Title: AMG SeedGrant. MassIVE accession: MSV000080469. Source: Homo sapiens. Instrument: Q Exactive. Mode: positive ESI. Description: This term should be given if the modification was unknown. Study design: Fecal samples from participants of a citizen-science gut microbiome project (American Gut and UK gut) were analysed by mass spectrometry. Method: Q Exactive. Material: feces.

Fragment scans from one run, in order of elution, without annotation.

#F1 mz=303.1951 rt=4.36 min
303.1950/74
285.1844/57
267.1740/5
257.1896/100
245.1532/11
239.1790/32
229.1946/3
229.1579/3
229.1221/3
227.1427/25
211.1477/3
209.1326/2
203.1063/2
199.1479/19
197.1323/4
185.1323/2
183.1167/2
180.1018/2
161.1323/3
159.1166/9
157.1012/2
143.0854/4
117.0700/9
107.0854/2
99.0808/2
97.0651/3
95.0859/3
81.0704/6

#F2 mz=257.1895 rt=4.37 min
257.1897/100
239.1793/45
229.1951/4
221.1537/3
215.1426/2
211.1470/5
199.1479/18
197.1323/16
185.1320/5
183.1166/7
175.1119/2
161.1322/11
159.1167/29
157.1009/8
147.1164/2
143.0858/4
141.0696/3
133.1011/2
131.0855/3
119.0855/2
117.0696/3
111.0804/2
107.0856/2
105.0702/3
97.0651/8
95.0860/3
93.0703/2
81.0704/10

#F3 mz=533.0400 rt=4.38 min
533.0391/100
489.9961/1
489.0482/1
487.0338/1
471.0292/1
363.9799/1
346.9804/36
345.9727/10
317.9952/2
315.9800/1
309.9721/1
300.9924/21
299.9843/12
291.9617/10
275.9829/1
274.9371/1
257.9755/1
221.1389/1
188.0737/46
177.1127/1
144.0843/4
142.0682/1
133.0857/2
125.0591/1
120.0808/1
116.0711/1
89.0603/2
86.0970/2

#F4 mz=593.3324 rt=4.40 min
593.3320/100
469.2556/8
468.2494/13
344.1726/37
344.1375/1
343.1646/15
236.8660/1
180.1011/1
133.0858/1
95.0498/1
89.0599/1
86.0969/2
84.0815/1
81.0705/1

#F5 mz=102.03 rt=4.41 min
97.0288/4
91.0016/1
88.0236/73
85.0654/1
84.0449/3
79.0184/100

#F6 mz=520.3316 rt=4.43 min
520.3380/23
503.3055/75
459.2774/3
415.2522/3
333.0615/2
296.7353/2
283.1752/4
239.1476/2
221.1374/9
199.1250/4
177.1122/40
155.0986/2
136.0751/2
133.0859/97
131.0701/2
124.0809/2
117.0917/3
102.0679/3
97.0647/2
89.0602/100
87.0445/10
86.0969/9
80.0551/3

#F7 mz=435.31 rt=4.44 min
417.3000/49
399.2892/100
381.2783/40
363.2670/13
345.2574/4
341.2474/2
287.2001/6
275.1994/5
273.1858/8
269.1877/2
257.1885/4
255.1741/3
251.1787/6
247.1687/4
229.1577/5
201.1635/2
161.1325/9
135.1167/2
133.1017/2
133.0860/6
125.0966/2
113.0960/8
109.1015/5
107.0861/2
95.0860/9
89.0603/4
86.0970/5
81.0703/2

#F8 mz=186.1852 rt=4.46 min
186.1851/100
168.1745/24
163.1151/2
151.1476/2
128.1432/1
109.1014/5
102.0917/1
97.1017/1
95.0859/13
84.0814/1
83.0862/1
81.0704/7

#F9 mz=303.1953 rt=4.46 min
303.1960/82
285.1845/60
285.1226/10
267.1748/5
257.1896/100
257.1286/28
245.1532/12
239.1790/36
229.1947/3
229.1591/3
229.1222/3
227.1429/25
211.1464/6
199.1480/17
197.1328/4
180.1018/27
161.1324/5
159.1166/9
157.1008/3
143.0855/4
131.0859/3
124.0759/8
119.0857/3
117.0698/9
107.0861/4
97.0655/3
95.0861/5
81.0705/7

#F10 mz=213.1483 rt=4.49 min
213.1476/39
195.1378/100
177.1272/51
171.1371/3
167.1429/35
159.1166/8
155.1061/5
153.1274/20
149.1324/68
139.0750/3
137.0960/60
135.1168/15
123.1167/3
121.1012/40
119.0857/11
113.0962/12
111.0807/11
109.1015/15
107.0860/11
99.0808/38
97.0654/7
95.0861/7
93.0702/11
85.1017/6
85.0654/6
83.0861/7
81.0704/7
79.0548/11

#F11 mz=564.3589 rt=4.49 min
564.3640/71
547.3324/52
283.1770/3
221.1382/11
199.1256/3
177.1123/45
133.0859/88
131.0852/3
131.0703/6
126.0909/2
124.0813/4
120.0815/3
103.0393/3
102.0682/3
89.0602/100
87.0446/10
86.0971/10

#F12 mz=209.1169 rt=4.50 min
209.1165/46
191.1433/13
191.1064/100
177.0550/12
173.1323/8
173.0966/30
163.1116/45
155.0857/5
151.1123/5
149.0958/22
145.1012/31
135.1174/12
135.0803/19
131.0856/16
129.0705/5
125.0603/11
121.1016/19
111.0444/5
109.1015/9
107.0861/11
107.0494/26
99.0447/5
97.0656/5
95.0862/11
95.0494/7
93.0705/8
81.0707/8
79.0550/10

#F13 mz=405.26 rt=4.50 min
387.2526/59
369.2421/44
351.2311/30
341.2470/100
333.2208/11
323.2363/14
315.2091/2
311.2007/2
305.2254/5
293.1891/2
247.1691/4
243.1377/2
229.1582/3
227.1424/3
215.1427/2
211.1480/2
201.1640/3
187.1483/2
161.1328/3
147.1166/2
145.1009/3
139.0756/2
125.0962/3
123.0805/4
109.1013/2
107.0859/2
95.0858/4
93.0705/2

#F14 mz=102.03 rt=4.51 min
97.0286/5
91.0017/2
88.0236/60
85.0289/1
84.0449/2
79.0184/100

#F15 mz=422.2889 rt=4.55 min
405.2632/55
387.2524/100
369.2421/33
351.2319/16
341.2463/11
333.2206/6
323.2365/34
305.2260/2
243.1375/1
229.1582/1
145.1015/5
86.0970/3

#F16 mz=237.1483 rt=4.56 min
237.1470/95
219.1723/9
219.1376/100
201.1270/52
191.1430/18
183.1171/20
177.1270/11
173.1327/36
159.1169/15
137.0961/12
135.0810/19
133.1011/11
131.0853/10
123.0805/27
121.1018/10
121.0650/30
119.0858/15
111.0445/9
109.1015/16
107.0858/16
107.0493/11
105.0701/10
97.0652/11
95.0859/28
93.0703/13
91.0546/11
81.0706/24
79.0546/6

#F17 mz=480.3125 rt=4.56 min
480.3138/23
382.3462/100
293.0740/1
293.0390/2
184.0732/6
133.0849/1
104.1057/21
89.0594/1
86.0954/2

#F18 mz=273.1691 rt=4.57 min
255.1586/54
237.1481/81
219.1376/73
213.1481/79
209.1530/6
201.1272/17
195.1377/100
191.1428/7
183.1171/5
177.1271/25
173.1324/9
159.1166/17
149.1323/23
148.0761/2
135.1168/8
135.0809/4
133.1015/4
123.0809/1
123.0445/3
121.0650/5
119.0857/1
109.1016/3
107.0862/1
99.0810/2
95.0859/8
93.0701/5
91.0550/3
81.0703/8

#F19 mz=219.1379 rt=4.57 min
219.1375/100
201.1633/6
201.1271/52
191.1068/9
183.1165/15
173.1320/28
173.0957/15
159.1167/14
145.1010/15
135.0804/10
133.1011/5
131.0853/9
123.0804/13
121.0649/15
119.0855/5
117.0699/10
109.0653/5
107.0857/5
107.0493/12
105.0701/11
99.0808/10
97.1015/5
95.0859/11
93.0702/9
91.0547/5
86.0968/5
83.0861/30
81.0705/10

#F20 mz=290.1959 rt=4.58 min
273.1689/14
272.2559/4
255.1587/94
254.2517/2
237.1482/100
219.1378/48
213.1483/62
209.1542/3
201.1273/7
201.0040/2
195.1377/50
190.1584/18
177.1266/10
173.1323/3
159.1167/9
149.1319/6
135.1167/4
129.0548/2
123.1167/2
121.1004/2
121.0647/2
109.1015/2
101.0601/2
95.0862/3
86.0968/7
83.0861/2
81.0703/2

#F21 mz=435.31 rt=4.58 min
435.3108/18
417.2995/52
399.2888/100
389.1302/3
381.2783/59
363.2672/38
345.2566/10
321.2579/3
321.2201/3
297.2208/3
287.2003/3
275.2005/3
273.1839/6
269.1892/5
257.1890/9
255.1741/12
251.1788/5
239.1793/4
237.1632/8
229.1583/3
211.1475/3
197.1322/3
161.1324/12
125.0962/3
113.0962/10
107.0859/3
95.0859/8
81.0705/3

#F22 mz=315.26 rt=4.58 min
315.2643/4
306.6820/2
297.1826/2
297.1229/10
287.1388/10
278.1719/2
272.1152/2
270.1127/1
269.1892/1
269.1278/8
266.8244/2
264.1742/1
255.1122/4
253.1334/1
227.1176/5
212.2006/100
188.0704/2
185.0262/3
132.1017/2
118.0864/12
88.0398/1
86.0969/4

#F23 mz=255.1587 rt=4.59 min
255.1581/26
237.1849/6
237.1480/38
219.1376/100
209.1534/10
201.1272/47
195.1374/14
191.1425/14
183.1163/12
177.1272/5
173.1322/26
159.1167/7
149.1323/12
137.0958/7
135.0802/7
131.0854/5
123.0805/6
121.1014/4
121.0649/12
117.0701/6
109.1016/6
107.0856/7
107.0492/6
105.0701/5
99.0808/6
95.0859/11
93.0701/7
81.0704/9

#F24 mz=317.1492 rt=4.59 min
317.1492/72
299.2353/1
299.1942/3
299.1385/81
289.1541/100
285.1233/3
281.1729/3
271.2054/2
271.1436/52
263.1635/5
261.1591/2
257.1281/32
255.1486/11
253.1335/1
243.1483/2
229.1333/64
188.1063/2
174.0908/1
152.0706/4
86.0969/2

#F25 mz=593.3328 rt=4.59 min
593.3329/100
581.1367/1
469.2527/4
468.2496/11
468.1946/1
467.1293/1
369.2151/1
344.1724/26
344.1300/1
343.6879/1
343.1646/10
301.1537/1
133.0855/1
126.0909/1
96.1332/1
89.0600/1
86.0970/1

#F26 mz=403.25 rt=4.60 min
403.2495/17
385.2365/69
367.2260/44
349.2152/18
346.2039/3
339.2312/100
331.2037/5
325.2164/1
321.2206/19
309.1835/5
307.2054/1
303.2107/3
291.1731/3
243.1377/3
227.1431/3
213.1266/1
197.1325/3
185.1322/3
173.0958/1
159.1166/1
145.1010/4
135.0803/1
126.0913/1
116.0709/2
110.0716/2
107.0858/3
95.0858/1
86.0969/3

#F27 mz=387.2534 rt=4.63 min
387.2528/70
369.2416/100
351.2313/35
341.2469/32
333.2203/10
323.2366/35
305.2254/9
277.2162/5
243.1385/6
227.1432/2
211.1481/2
209.1328/4
195.1375/3
173.0962/2
171.1170/2
169.1010/1
161.1327/2
159.1170/4
149.0959/1
147.1169/3
145.1014/8
131.0855/3
119.0856/3
107.0857/3
95.0858/3
93.0704/2
86.0969/4
81.0704/3

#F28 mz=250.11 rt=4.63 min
250.1116/100
194.0492/16
182.0493/73
134.0461/1

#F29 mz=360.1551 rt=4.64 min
360.1526/37
354.2071/3
343.1608/2
342.1442/100
325.2017/2
315.1336/2
314.1483/3
307.1915/6
300.1660/2
300.1336/60
289.1814/6
273.1231/6
271.1434/16
227.0701/7
201.1254/2
144.0659/2
133.0860/2
115.8493/1
114.1555/1
114.0686/1
100.0819/1
90.0112/1
86.0971/6

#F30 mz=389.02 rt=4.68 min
389.0190/100
372.2294/3
371.2578/48
353.2469/44
345.0291/14
343.2603/1
343.0132/15
335.2355/14
325.2525/4
317.2256/1
311.2003/1
311.0424/2
307.2410/3
287.9714/27
283.2050/1
271.1689/1
271.0098/6
245.1525/2
229.1579/3
227.1424/2
211.1479/2
199.1483/1
173.1318/1
159.1168/3
145.1011/1
95.0860/2
89.0602/1
86.0971/2

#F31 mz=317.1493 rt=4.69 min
317.1491/64
299.1385/83
289.1542/100
271.1436/46
261.1590/3
257.1280/33
255.1489/12
243.1489/3
229.1333/59
152.0708/5

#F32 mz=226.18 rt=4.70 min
226.1798/100
208.1697/2
208.0961/1
208.0431/7
198.1849/7
181.1583/7
180.1744/37
173.1324/5
163.1477/20
128.1065/1
126.0549/6
125.0962/1
124.1125/2
121.1013/5
120.0444/1
114.0914/1
111.0808/2
109.1011/1
107.0858/6
101.0600/4
100.0760/2
97.1015/5
96.0811/1
95.0860/8
93.0702/4
84.0814/2
83.0860/8
81.0704/9

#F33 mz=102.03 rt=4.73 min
97.0289/4
91.0015/1
88.0236/63
84.0449/3
79.0184/100

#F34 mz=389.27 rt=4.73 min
389.2693/80
372.2280/6
371.2575/100
353.2466/88
343.2625/4
335.2360/27
325.2523/7
317.2256/6
311.2009/2
307.2432/3
287.9734/5
245.1539/3
243.1745/2
241.1593/3
229.1588/6
227.1435/4
211.1486/5
185.1326/3
177.1128/2
159.1174/4
157.1013/2
145.1015/4
133.0862/2
121.1016/2
107.0859/2
95.0864/4
93.0703/2
89.0604/4

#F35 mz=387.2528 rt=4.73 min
387.2502/41
369.2414/77
351.2312/100
341.2471/19
333.2215/23
323.2365/48
309.1840/6
305.2261/31
269.1524/6
254.2471/6
243.1371/10
241.1222/4
223.1483/3
211.1477/3
209.1333/6
199.1475/4
197.1321/6
195.1169/7
185.1321/4
161.1324/3
159.1165/7
157.1006/3
147.1163/4
145.1015/5
109.1015/3
107.0857/4
95.0858/4
93.0702/4

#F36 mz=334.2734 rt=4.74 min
334.2722/100
316.1943/1
272.2579/15
270.1945/1
245.1194/1
242.2109/14
228.2318/8
197.1534/1
132.1019/1
122.0269/1
91.0546/14
86.0969/1

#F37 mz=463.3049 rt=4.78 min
445.2956/92
427.2839/100
417.2998/3
417.1238/31
409.2732/38
399.2877/12
397.1362/2
391.2652/17
381.2795/4
363.2669/3
313.2120/3
269.1898/4
257.1890/3
229.1585/4
177.1115/3
169.2099/2
161.1328/3
157.1012/2
133.0862/2
126.0914/2
121.1008/3
113.1338/2
111.0807/2
95.0860/4
89.0601/3
86.0970/4
84.0817/2
81.0705/2

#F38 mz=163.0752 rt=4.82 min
163.0751/42
145.0643/3
139.9820/12
117.0698/3
116.9663/3
107.0857/2
105.0338/100
95.0495/3
91.0547/1

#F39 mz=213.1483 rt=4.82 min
195.1375/25
177.1274/14
171.0108/15
167.1427/48
159.1165/7
153.1273/7
149.1323/100
141.0545/6
135.1169/15
125.0962/4
123.1169/7
121.1012/19
113.0963/7
111.0806/20
109.1012/22
107.0859/25
99.0807/6
97.1016/13
97.0651/19
95.0856/27
93.0702/26
88.0761/12
85.1016/5
85.0653/7
83.0859/32
83.0497/4
81.0703/22
79.0547/4

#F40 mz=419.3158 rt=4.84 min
419.3210/35
401.3058/67
401.2253/18
383.2936/92
383.2182/6
365.2834/100
365.2107/5
347.2725/35
287.1998/6
283.2043/22
269.1903/11
265.1947/11
263.2008/6
257.1889/12
253.1954/5
251.1784/28
239.1791/15
199.1485/5
187.1475/11
183.1163/5
159.1166/5
145.1011/13
135.1172/10
121.1011/5
113.0962/10
109.1014/10
95.0859/12
85.0652/5

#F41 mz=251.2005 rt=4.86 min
251.2000/100
239.1117/6
233.1894/28
233.1543/20
215.1792/22
209.1544/5
205.1597/7
195.1381/11
181.1226/5
177.1275/8
173.1328/7
163.1120/6
149.1329/13
149.0962/6
147.1169/24
135.1170/15
131.0861/5
125.0965/5
123.1168/48
123.0811/7
121.1017/17
109.1014/77
107.0863/14
95.0858/69
93.0704/7
83.0860/5
81.0703/50
79.0549/5

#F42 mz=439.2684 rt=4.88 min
439.2675/100
421.2567/22
403.2465/37
385.2357/41
367.2283/29
357.2827/4
349.2134/8
339.2325/8
321.2221/5
319.1902/5
280.1650/5
229.1563/5
173.1321/5
161.1320/4
157.1006/4
155.0706/5
137.0594/4
133.0858/5
131.0702/5
110.0712/5
107.0852/5
99.0807/4
97.0658/4
95.0859/7
93.0706/4
89.0602/6
86.0968/7
81.0701/8

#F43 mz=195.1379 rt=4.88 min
195.1378/71
177.1642/9
177.1278/50
172.0104/10
159.1165/29
154.0625/9
153.9484/12
153.0901/9
149.1322/43
139.0751/10
137.1315/8
137.0959/8
135.1165/100
135.0804/10
133.1013/15
133.0856/32
131.0856/9
121.1014/31
121.0650/10
109.9589/13
109.1016/9
107.0856/28
95.0860/28
95.0498/7
93.0704/58
89.0600/93
81.0704/45
79.0546/11

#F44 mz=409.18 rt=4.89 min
409.1749/18
391.2759/12
391.1636/2
373.2683/9
355.2572/7
353.2480/2
345.2695/2
337.2441/2
327.2595/6
325.2507/2
309.2493/2
289.1540/100
284.1272/2
271.1435/19
229.1333/8
121.0285/65

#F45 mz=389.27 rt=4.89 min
389.2690/79
371.2575/100
353.2468/92
343.2621/18
335.2361/44
325.2519/77
317.2253/12
307.2412/28
245.1532/7
243.1377/6
229.1585/4
225.1638/4
213.1637/6
211.1481/6
201.1646/4
199.1480/9
197.1324/7
165.1273/9
161.1321/9
159.1162/6
157.1015/5
147.1166/12
145.1008/13
133.1015/4
121.1018/4
109.1016/5
107.0861/4
95.0863/5

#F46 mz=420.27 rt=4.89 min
403.2472/57
385.2368/100
384.2977/2
367.2263/56
366.2870/2
349.2155/21
348.2756/2
343.2108/2
339.2316/26
331.2049/5
321.2208/12
303.2107/5
283.1898/2
283.1551/3
257.9906/1
257.1526/2
241.1217/1
223.1686/9
187.1483/2
163.1115/4
159.1176/1
133.1013/1
133.0856/2
124.0392/5
99.0808/2
86.0972/5
83.0864/1
81.0706/1

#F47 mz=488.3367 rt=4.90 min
488.3366/100
470.3271/6
453.3356/2
441.3008/1
428.3151/66
410.3044/16
407.3322/1
399.2881/2
388.2846/1
381.2789/10
271.2052/11
161.1324/2
89.0601/1

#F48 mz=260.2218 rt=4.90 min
260.2216/100
256.9287/2
242.2108/3
214.2163/20
146.0845/2
129.1022/2
120.0660/2
106.0873/2
88.0760/7
84.0814/3

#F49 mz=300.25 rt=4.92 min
300.2532/100
283.1717/1
282.2426/8
265.1795/12
254.2474/77
247.1692/3
236.2370/3
185.1772/1
168.1741/1
123.1170/1
86.0969/3

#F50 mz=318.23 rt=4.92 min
301.2002/19
290.1560/1
283.1900/41
282.0752/3
265.1795/42
247.1689/7
241.1791/11
237.1846/100
226.2163/3
221.1890/2
219.1740/20
201.1637/16
181.1220/3
177.1629/2
153.0908/5
139.0751/11
137.1318/1
137.0962/1
135.1165/4
123.1165/4
121.1011/3
109.1015/5
95.0859/4
94.0325/18
91.0546/3
86.0966/3
81.0703/6
77.0062/11

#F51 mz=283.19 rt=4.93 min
283.1909/28
265.1794/100
247.1690/49
237.1844/36
229.1586/11
219.1741/27
201.1635/39
163.1121/7
153.0910/30
145.1010/10
141.0908/12
139.1117/9
139.0752/44
137.0961/10
135.1169/16
133.0858/11
125.0602/13
123.1168/10
121.1014/14
119.0856/9
109.1014/21
107.0856/7
99.0808/8
97.1014/7
97.0651/9
95.0859/28
89.0601/11
81.0703/23
